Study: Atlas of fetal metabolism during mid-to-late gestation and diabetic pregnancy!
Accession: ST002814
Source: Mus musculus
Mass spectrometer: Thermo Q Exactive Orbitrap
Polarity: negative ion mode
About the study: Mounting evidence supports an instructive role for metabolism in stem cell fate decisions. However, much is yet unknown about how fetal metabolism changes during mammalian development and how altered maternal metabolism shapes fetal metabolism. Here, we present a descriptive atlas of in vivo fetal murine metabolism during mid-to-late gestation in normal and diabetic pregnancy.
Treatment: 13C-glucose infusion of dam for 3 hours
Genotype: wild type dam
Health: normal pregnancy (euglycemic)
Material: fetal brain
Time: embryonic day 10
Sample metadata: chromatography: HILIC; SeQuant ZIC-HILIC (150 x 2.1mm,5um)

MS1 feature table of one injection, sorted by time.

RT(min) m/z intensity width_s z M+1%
1.53 816.538 3.2e5 25 1 68
1.53 183.010 3.0e5 14 - -
1.53 722.511 2.9e5 31 1 59
1.53 255.263 2.7e5 20 - -
1.53 421.272 2.6e5 31 - -
1.53 486.569 2.3e5 25 - -
1.53 637.305 2.2e5 20 - -
1.53 284.216 2.2e5 31 - -
1.53 742.537 2.0e5 34 1 69
1.53 397.225 2.0e5 28 - -
1.53 280.202 2.0e5 17 - -
1.53 223.027 2.0e5 20 - -
1.53 310.311 1.8e5 37 - -
1.53 714.506 1.8e5 37 - -
1.53 233.154 1.7e5 34 - -
1.53 71.067 1.6e5 20 - -
1.57 284.321 3.1e5 23 - -
1.57 225.185 3.1e5 11 - -
1.57 280.230 3.0e5 23 - -
1.57 418.317 2.9e5 17 - -
1.57 539.503 2.9e5 11 - -
1.57 339.326 2.7e5 31 - -
1.57 280.294 2.6e5 23 - -
1.57 715.608 2.4e5 20 - -
1.57 325.311 2.3e5 20 - -
1.57 866.553 2.2e5 31 - -
1.57 279.163 2.2e5 17 - -
1.57 303.232 2.2e5 20 - -
1.57 746.512 2.1e5 17 - -
1.57 323.168 1.8e5 17 - -
1.57 235.170 1.7e5 37 - -
1.57 280.302 1.6e5 25 - -
1.57 309.279 1.5e5 14 - -
1.62 403.188 3.1e5 9 - -
1.62 256.279 3.1e5 22 - -
1.62 183.138 3.0e5 17 - -
1.62 417.321 2.5e5 25 - -
1.62 412.176 2.3e5 14 - -
1.62 421.225 1.3e5 20 - -
1.62 79.955 8.9e4 23 - -
1.67 301.201 3.1e5 20 - -
1.67 241.071 2.9e5 17 - -
1.67 315.217 2.9e5 17 - -
1.67 287.186 2.7e5 20 - -
1.67 267.195 2.7e5 11 - -
1.67 723.594 2.2e5 17 - -
1.67 255.159 2.1e5 23 - -
1.67 429.155 2.0e5 17 - -
1.67 211.169 1.5e5 17 - -
1.72 280.298 3.2e5 17 - -
1.72 241.144 2.9e5 29 - -
1.72 329.233 2.8e5 20 - -
1.72 421.154 2.7e5 20 - -
1.72 500.277 1.9e5 20 - -
1.72 322.238 1.9e5 28 - -
1.72 287.222 1.6e5 17 - -
1.72 870.583 1.5e5 20 - -
1.76 278.372 1.8e5 26 - -
1.76 763.559 1.7e5 23 - -
1.76 91.243 1.6e5 25 - -
1.76 225.092 1.6e5 12 - -
1.76 215.164 1.6e5 14 - -
1.76 183.028 1.3e5 41 - -
1.76 307.275 1.3e5 14 - -
1.81 584.356 2.7e5 20 - -
1.81 99.044 2.7e5 17 - -
1.81 149.106 2.6e5 12 - -
1.81 433.150 2.4e5 17 - -
1.81 155.070 2.4e5 23 - -
1.81 580.324 2.2e5 17 - -
1.81 299.222 2.2e5 12 - -
1.81 273.134 1.8e5 20 - -
1.81 478.292 1.8e5 14 - -
1.81 113.059 1.6e5 23 - -
1.81 358.186 1.6e5 12 - -
1.81 273.170 1.4e5 17 - -
1.81 215.128 1.1e5 20 - -
1.81 324.218 1.1e5 14 - -
1.81 283.155 1.1e5 20 - -
1.81 765.522 1.0e5 20 - -
1.86 168.102 2.0e5 14 - -
1.86 452.277 1.7e5 17 - -
1.86 201.148 1.5e5 23 - -
1.86 267.114 1.5e5 14 - -
1.86 150.947 1.0e5 17 - -
1.91 173.117 3.2e5 20 - -
1.91 253.071 3.2e5 14 - -
1.91 145.122 2.7e5 8 - -
1.91 201.112 2.7e5 17 - -
1.91 213.112 2.4e5 20 - -
1.91 257.139 1.7e5 20 - -
1.91 151.039 1.4e5 38 - -
1.91 182.897 1.2e5 47 - -
1.91 285.133 1.1e5 17 - -
1.91 211.076 1.0e5 14 - -
1.91 139.075 9.9e4 14 - -
1.91 238.108 9.6e4 23 - -
1.91 182.971 6.9e4 33 - -
1.95 187.096 3.0e5 17 - -
1.95 185.027 2.5e5 11 - -
